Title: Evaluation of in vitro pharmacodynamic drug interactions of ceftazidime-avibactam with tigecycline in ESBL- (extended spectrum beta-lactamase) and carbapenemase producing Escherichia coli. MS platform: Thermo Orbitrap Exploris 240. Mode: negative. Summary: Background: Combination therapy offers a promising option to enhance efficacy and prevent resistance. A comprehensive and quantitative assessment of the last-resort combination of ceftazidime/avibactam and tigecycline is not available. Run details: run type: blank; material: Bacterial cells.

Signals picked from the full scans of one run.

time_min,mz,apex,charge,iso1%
1.45,189.0896,1.3e5,-,-
1.45,139.0514,1.3e5,-,-
1.45,222.0787,1.2e5,-,-
1.45,276.1004,1.2e5,-,-
1.45,226.0736,1.2e5,-,-
1.45,307.1589,1.2e5,-,-
1.45,332.1381,1.1e5,-,-
1.45,232.0842,1.0e5,-,-
1.45,164.0580,9.9e4,-,-
1.45,290.1162,9.6e4,-,-
1.45,212.0579,9.5e4,-,-
1.45,253.0845,9.4e4,-,-
1.45,190.0624,9.1e4,-,-
1.45,217.0732,8.3e4,-,-
1.45,151.0514,8.1e4,-,-
1.45,192.0893,7.6e4,-,-
1.46,213.0896,1.3e6,-,-
1.46,277.0095,1.1e6,1,10
1.46,200.0944,5.4e5,-,-
1.46,252.1005,5.1e5,-,-
1.46,237.0896,4.9e5,-,-
1.46,285.9048,4.8e5,-,-
1.46,212.0944,4.4e5,-,-
1.46,210.0787,4.4e5,-,-
1.46,185.0835,4.3e5,-,-
1.46,239.1053,3.9e5,-,-
1.46,183.0678,3.6e5,-,-
1.46,266.1162,3.5e5,-,-
1.46,251.1053,2.6e5,-,-
1.46,264.1004,2.4e5,-,-
1.46,254.1161,2.1e5,-,-
1.46,230.1049,2.1e5,-,-
1.46,228.0893,2.1e5,-,-
1.46,156.0569,2.1e5,-,-
1.46,279.1114,2.1e5,-,-
1.46,224.0944,2.1e5,-,-
1.46,253.1208,2.0e5,-,-
1.46,293.1273,2.0e5,-,-
1.46,314.0224,1.9e5,-,-
1.46,305.1271,1.9e5,-,-
1.46,241.1210,1.9e5,-,-
1.46,278.1161,1.8e5,-,-
1.46,280.1317,1.7e5,-,-
1.46,291.1114,1.4e5,-,-
1.46,187.0991,1.4e5,-,-
1.46,226.1100,1.4e5,-,-
1.46,307.1428,1.3e5,-,-
1.46,224.9531,1.2e5,-,-
1.46,320.1381,1.1e5,-,-
1.46,281.1270,1.1e5,-,-
1.46,170.0725,9.6e4,-,-
1.46,361.1640,7.2e4,-,-
1.47,297.1531,1.3e6,1,17
1.47,117.9288,2.8e5,-,-
1.47,205.1599,1.4e5,-,-
1.47,156.9988,1.3e5,-,-
1.48,123.9022,1.9e6,-,-
1.48,130.9314,1.6e6,-,-
1.48,125.9004,6.8e5,-,-
1.48,103.9569,3.6e5,-,-
1.48,87.0089,2.2e5,-,-
1.48,391.1537,1.9e5,-,-
1.48,284.2677,1.6e5,-,-
1.48,163.9085,1.3e5,-,-
1.48,88.0041,1.1e5,-,-
1.48,72.0092,7.4e4,-,-
1.49,236.1056,1.8e6,1,15
1.49,221.1548,1.4e6,1,14
1.49,147.9467,1.4e6,-,-
1.49,132.9296,6.3e5,-,-
1.49,98.0249,4.3e5,-,-
1.49,203.8691,3.4e5,-,-
1.49,205.8673,3.4e5,-,-
1.49,375.1796,3.1e5,-,-
1.49,111.0201,2.6e5,-,-
1.49,467.1416,1.9e5,-,-
1.49,382.1092,1.7e5,-,-
1.49,174.0675,1.5e5,-,-
1.49,329.1529,1.5e5,-,-
1.49,431.2111,1.5e5,-,-
1.49,191.0577,1.4e5,-,-
1.49,197.9755,1.2e5,-,-
1.49,180.0781,1.2e5,-,-
1.49,195.0677,1.2e5,-,-
1.49,173.0583,1.2e5,-,-
1.49,137.0470,1.1e5,-,-
1.49,193.0733,1.1e5,-,-
1.49,111.0565,8.8e4,-,-
1.49,113.0358,7.9e4,-,-
1.49,384.1073,7.8e4,-,-
1.50,172.0631,1.6e6,-,-
1.50,171.0678,1.5e6,-,-
1.50,68.0143,1.4e6,-,-
1.50,65.9986,1.0e6,-,-
1.50,116.0256,7.8e5,-,-
1.50,117.0208,5.7e5,-,-
1.50,184.0630,5.5e5,-,-
1.50,95.0252,5.5e5,-,-
1.50,107.0252,5.1e5,-,-
1.50,175.0627,4.7e5,-,-
1.50,93.0095,4.6e5,-,-
1.50,211.0740,4.4e5,-,-
1.50,148.0631,4.3e5,-,-
1.50,220.1465,3.9e5,-,-
1.50,149.0471,3.8e5,-,-
1.50,123.0565,3.7e5,-,-
1.50,160.0631,3.7e5,-,-
1.50,93.0207,3.6e5,-,-
1.50,120.0205,3.6e5,-,-
1.50,196.0631,3.6e5,-,-
1.50,94.0048,3.2e5,-,-
1.50,188.0580,3.1e5,-,-
1.50,143.0365,3.1e5,-,-
1.50,187.0739,3.0e5,-,-
1.50,182.0475,3.0e5,-,-
1.50,187.0628,3.0e5,-,-
1.50,164.0468,2.9e5,-,-
1.50,155.0365,2.9e5,-,-
1.50,119.0364,2.8e5,-,-
1.50,170.0475,2.7e5,-,-
1.50,169.0522,2.7e5,-,-
1.50,135.0314,2.6e5,-,-
1.50,214.0736,2.6e5,-,-
1.50,173.0471,2.6e5,-,-
1.50,200.0580,2.5e5,-,-
1.50,229.0845,2.4e5,-,-
1.50,146.0474,2.3e5,-,-
1.50,81.0459,2.2e5,-,-
1.50,146.0362,2.1e5,-,-
1.50,201.0785,2.0e5,-,-
1.50,74.0248,2.0e5,-,-
1.50,158.0725,1.9e5,-,-
1.50,133.0409,1.9e5,-,-
1.50,84.0204,1.9e5,-,-
1.50,112.0154,1.7e5,-,-
1.50,271.2281,1.6e5,-,-
1.50,203.0941,1.6e5,-,-
1.50,123.0202,1.6e5,-,-
1.50,174.0423,1.6e5,-,-
1.50,210.9688,1.6e5,-,-
1.50,231.1001,1.5e5,-,-
1.50,135.0566,1.5e5,-,-
1.50,197.0583,1.5e5,-,-
1.50,199.0627,1.5e5,-,-
1.50,141.0208,1.4e5,-,-
1.50,185.0583,1.4e5,-,-
1.50,215.0689,1.4e5,-,-
1.50,132.0317,1.4e5,-,-
1.50,152.0467,1.3e5,-,-
1.50,185.0470,1.3e5,-,-
1.50,214.0930,1.2e5,-,-
1.50,158.0362,1.2e5,-,-
1.50,176.0467,1.2e5,-,-
1.50,189.0420,1.2e5,-,-
1.50,242.1049,1.2e5,-,-
1.50,256.0954,1.2e5,-,-
1.50,209.0582,1.1e5,-,-
1.50,244.9656,1.1e5,-,-
1.50,132.0205,1.1e5,-,-
1.50,186.0423,1.1e5,-,-
1.50,166.0624,1.1e5,-,-
1.50,178.0736,1.1e5,-,-
1.50,296.1268,1.1e5,-,-
1.50,226.0929,1.0e5,-,-
1.50,118.0048,1.0e5,-,-
1.50,134.0474,1.0e5,-,-
1.50,175.0991,1.0e5,-,-
1.50,187.9529,9.4e4,-,-
1.50,180.0417,9.3e4,-,-
1.50,127.0514,9.3e4,-,-
1.50,89.9411,8.1e4,-,-
1.50,207.8655,7.6e4,-,-
1.50,248.9958,7.6e4,-,-
1.51,158.0474,5.6e5,-,-
1.51,106.0437,2.4e5,-,-
1.51,241.0846,1.8e5,-,-
1.51,268.1318,1.7e5,-,-
1.51,257.1159,1.5e5,-,-
1.51,227.0690,1.3e5,-,-
1.51,181.0522,1.3e5,-,-
1.51,217.0845,1.2e5,-,-
1.51,242.1162,1.1e5,-,-
1.51,268.0954,1.1e5,-,-
1.51,177.0420,1.1e5,-,-
1.51,162.0311,1.0e5,-,-
1.51,318.1224,8.6e4,-,-
1.52,129.0923,1.4e6,-,-
1.52,309.1702,4.1e5,-,-
1.52,276.0147,2.5e5,-,-
1.52,184.9039,1.7e5,-,-
1.52,292.1319,1.5e5,-,-
1.52,138.0311,1.4e5,-,-
1.52,214.1101,1.4e5,-,-
1.52,289.0271,1.2e5,-,-
1.52,208.9896,1.2e5,-,-
1.52,179.0577,9.1e4,-,-
1.52,346.1541,8.7e4,-,-
1.52,133.9919,8.0e4,-,-
1.53,311.1867,9.8e5,1,22
1.53,363.9445,5.6e5,-,-
1.53,183.9135,3.1e5,-,-
1.53,136.9914,1.8e5,-,-
1.53,217.0032,1.6e5,-,-
1.53,287.9030,1.1e5,-,-
1.53,240.9601,7.6e4,-,-
1.53,127.0014,7.5e4,-,-
1.54,251.9954,3.6e5,-,-
1.54,238.0848,2.1e5,-,-
1.54,187.0820,1.6e5,-,-
1.54,381.8056,1.2e5,-,-
1.55,104.0256,5.7e5,-,-
1.55,79.0302,5.6e5,-,-
1.55,66.0179,5.5e5,-,-
1.55,283.9066,5.1e5,-,-
1.55,365.9426,4.8e5,-,-
1.55,171.9580,3.9e5,-,-
1.55,199.0740,3.0e5,-,-
1.55,135.0202,2.2e5,-,-
1.55,173.9559,1.7e5,-,-
1.55,218.1049,1.6e5,-,-
1.55,115.0514,1.4e5,-,-
1.55,260.9957,1.4e5,-,-
1.55,65.0075,1.4e5,-,-
1.55,270.1111,1.0e5,-,-
1.55,212.9670,6.1e4,-,-
1.56,99.0201,1.8e6,-,-
1.56,69.0095,1.7e6,-,-
1.56,100.9994,1.5e6,-,-
1.56,108.0205,1.4e6,-,-
1.56,147.0314,3.8e5,-,-
1.56,222.9550,3.3e5,-,-
1.56,97.0045,3.1e5,-,-
1.56,115.0151,3.0e5,-,-
1.56,137.0358,2.9e5,-,-
1.56,75.0088,2.5e5,-,-
1.56,85.0044,2.4e5,-,-
1.56,159.0315,2.4e5,-,-
1.56,98.0361,2.1e5,-,-
1.56,96.0092,2.0e5,-,-
1.56,131.0100,1.9e5,-,-
1.56,121.0297,1.6e5,-,-
1.56,65.0157,1.5e5,-,-
1.56,163.9417,1.5e5,-,-
1.56,228.1006,1.4e5,-,-
1.56,106.0049,1.4e5,-,-
1.56,367.9409,1.2e5,-,-
1.56,397.2273,9.1e4,-,-
1.57,236.0966,4.8e5,-,-
1.57,208.9582,4.2e5,-,-
1.57,146.9263,1.7e5,-,-
1.57,239.1292,1.6e5,-,-
1.57,139.8972,1.2e5,-,-
1.57,309.1220,9.2e4,-,-
1.58,206.9600,9.5e5,-,-
1.58,239.9703,9.1e5,-,-
1.58,241.9685,3.6e5,-,-
1.58,352.2136,2.8e5,-,-
1.58,279.1604,2.5e5,-,-
1.58,240.9698,1.9e5,-,-
1.58,295.1553,1.6e5,-,-
1.58,213.1862,1.4e5,-,-
1.58,242.9667,1.1e5,-,-
1.58,313.2387,9.7e4,-,-
1.58,190.0625,9.6e4,-,-
1.58,123.0678,8.8e4,-,-
1.59,67.0302,1.3e6,-,-
1.59,255.1240,1.1e6,1,12
1.59,110.0361,5.1e5,-,-
1.59,121.0283,2.8e5,-,-
1.59,64.0068,2.6e5,-,-
1.59,86.0248,1.8e5,-,-
1.59,132.0398,1.8e5,-,-
1.59,140.0467,1.6e5,-,-
1.59,150.0311,1.5e5,-,-
1.59,293.1718,1.5e5,-,-
1.59,309.1746,1.5e5,-,-
1.59,172.0712,1.5e5,-,-
1.59,215.1654,1.5e5,-,-
1.59,164.0832,1.4e5,-,-
1.59,223.0285,1.3e5,-,-
1.59,282.1111,1.2e5,-,-
1.59,202.1100,1.2e5,-,-
1.59,133.0602,1.0e5,-,-
1.59,151.0627,9.0e4,-,-
1.59,87.0201,8.6e4,-,-
1.59,93.0459,8.2e4,-,-
1.59,72.0092,8.1e4,-,-
1.59,220.0840,7.9e4,-,-
1.60,115.0766,1.9e6,1,7
1.60,342.9983,1.2e6,-,-
1.60,209.1549,1.2e6,1,11
1.60,269.1397,1.1e6,-,-
1.60,420.9760,8.7e5,-,-
1.60,165.0229,5.7e5,-,-
1.60,166.0545,5.5e5,-,-
1.60,112.9858,5.0e5,-,-
1.60,293.9866,4.4e5,-,-
1.60,332.1744,3.6e5,-,-
1.60,273.1345,3.2e5,-,-
1.60,257.1397,2.9e5,-,-
1.60,285.1346,2.6e5,-,-
1.60,241.1448,2.5e5,-,-
1.60,253.9936,2.0e5,-,-
1.60,211.1341,1.6e5,-,-
1.60,66.0116,1.5e5,-,-
1.60,229.1811,1.5e5,-,-
1.60,267.1114,1.3e5,-,-
1.61,242.1764,1.9e6,-,-
1.61,266.0746,1.7e6,1,30
1.61,173.1185,1.1e6,-,-
1.61,221.0309,7.8e5,-,-
1.61,157.0872,7.1e5,-,-
1.61,87.0452,5.7e5,-,-
1.61,201.1499,4.9e5,-,-
1.61,207.0123,4.6e5,-,-
1.61,267.0908,4.6e5,-,-
1.61,343.0528,4.3e5,-,-
1.61,283.0312,4.3e5,-,-
1.61,326.9971,4.0e5,-,-
1.61,335.2232,4.0e5,-,-
1.61,156.9125,3.5e5,-,-
1.61,325.1664,2.8e5,-,-
1.61,159.1029,2.7e5,-,-
1.61,187.0980,2.6e5,-,-
1.61,185.1185,2.5e5,-,-
1.61,417.2288,2.5e5,-,-
1.61,169.0872,2.4e5,-,-
1.61,201.1135,1.8e5,-,-
1.61,199.1342,1.8e5,-,-
1.61,143.0715,1.8e5,-,-
1.61,129.0559,1.7e5,-,-
1.61,225.1136,1.5e5,-,-
1.61,204.9682,7.6e4,-,-
1.62,101.0609,1.6e6,1,5
1.62,171.0679,8.4e5,-,-
1.62,234.9802,5.2e5,-,-
1.62,136.8633,5.2e5,-,-
1.62,163.9085,5.1e5,-,-
1.62,154.9427,4.6e5,-,-
1.62,195.9691,2.3e5,-,-
1.62,235.9830,2.0e5,-,-
1.63,204.9349,5.1e5,-,-
1.64,206.9330,2.1e5,-,-
1.64,412.3188,9.0e4,-,-
1.64,110.0442,6.0e4,-,-
1.64,94.0299,5.9e4,-,-
1.64,305.7636,5.8e4,-,-
1.65,401.6645,9.0e4,-,-
1.65,198.8511,8.8e4,-,-
1.65,258.7671,6.4e4,-,-
1.65,301.7675,6.2e4,-,-
1.66,171.8321,1.0e6,-,-
1.66,173.8292,3.7e5,-,-
1.66,196.8530,1.9e5,-,-
1.66,302.8334,1.1e5,-,-
1.66,306.8288,9.7e4,-,-
1.68,163.9085,4.8e5,-,-
1.68,165.9066,1.5e5,-,-
1.68,166.9081,1.1e5,-,-
1.68,205.9190,7.0e4,-,-
1.70,304.8312,1.4e5,-,-
1.71,136.8634,7.9e5,-,-
1.71,186.1138,2.3e5,-,-
1.71,316.9168,2.1e5,-,-
1.72,121.0296,1.4e5,-,-
1.72,194.9060,1.3e5,-,-
1.72,267.7327,7.0e4,-,-
1.73,333.8814,6.2e4,-,-
1.73,316.0205,6.2e4,-,-
1.75,165.9067,7.8e4,-,-
1.77,68.0142,4.9e5,-,-
1.77,114.9364,2.9e5,-,-
1.77,106.0390,7.7e4,-,-
1.79,174.8294,1.9e5,-,-
1.80,136.8633,8.7e5,-,-
1.80,155.8743,4.4e5,-,-
1.80,226.9460,2.5e5,-,-
1.80,157.8725,1.4e5,-,-
1.80,244.8069,1.3e5,-,-
1.80,228.9441,9.3e4,-,-
1.80,179.9188,8.9e4,-,-
1.80,305.8336,7.2e4,-,-
1.80,146.9085,6.5e4,-,-
1.80,203.9300,6.1e4,-,-
1.81,246.8050,1.6e5,-,-
1.81,270.8496,6.7e4,-,-
1.81,159.8697,6.6e4,-,-
1.81,255.7704,6.6e4,-,-
1.81,157.8715,5.5e4,-,-
1.82,172.8303,4.4e5,-,-
1.83,83.0251,1.6e6,-,-
1.83,208.9348,7.1e4,-,-
1.84,121.0296,1.6e5,-,-
1.85,123.9022,3.4e5,-,-
1.85,107.0445,3.0e5,-,-
1.85,114.9364,2.0e5,-,-
1.85,131.0365,1.5e5,-,-
1.85,301.8382,8.9e4,-,-
1.87,168.8364,6.0e5,-,-
1.87,172.8322,1.6e5,-,-
